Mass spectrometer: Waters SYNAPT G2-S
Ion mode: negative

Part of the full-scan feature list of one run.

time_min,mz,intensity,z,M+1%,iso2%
13.93,574.404,3.0e2,-,-,-
13.98,1175.668,4.7e2,-,-,-
13.98,333.201,4.0e2,-,-,-
13.98,840.412,3.9e2,-,-,-
14.06,423.405,5.5e2,-,-,-
14.06,721.509,4.8e2,-,-,-
14.06,654.532,4.4e2,-,-,-
14.06,365.226,3.9e2,-,-,-
14.06,741.439,3.3e2,-,-,-
14.06,209.160,3.3e2,-,-,-
14.06,267.124,3.3e2,-,-,-
14.11,151.048,5.1e2,-,-,-
14.11,489.254,3.7e2,-,-,-
14.16,727.428,6.0e2,-,-,-
14.16,837.550,4.9e2,-,-,-
14.16,809.561,4.5e2,-,-,-
14.16,552.470,4.3e2,-,-,-
14.16,565.488,4.2e2,-,-,-
14.21,955.570,4.5e2,-,-,-
14.21,578.832,3.7e2,-,-,-
14.21,471.310,3.2e2,-,-,-
14.26,704.546,5.6e2,-,-,-
14.26,782.552,5.6e2,1,75,-
14.26,529.433,3.8e2,-,-,-
14.26,707.496,3.3e2,-,-,-
14.31,397.147,6.0e2,-,-,-
14.31,787.550,4.7e2,-,-,-
14.31,600.490,4.3e2,-,-,-
14.31,241.049,4.3e2,-,-,-
14.31,694.489,4.1e2,-,-,-
14.31,156.903,4.1e2,-,-,-
14.31,697.504,4.1e2,-,-,-
14.31,842.504,4.0e2,-,-,-
14.31,831.499,3.7e2,-,-,-
14.31,193.095,3.7e2,-,-,-
14.31,135.981,3.6e2,-,-,-
14.31,735.524,3.5e2,-,-,-
14.31,559.404,3.4e2,-,-,-
14.31,842.494,3.2e2,-,-,-
14.36,529.400,5.3e2,-,-,-
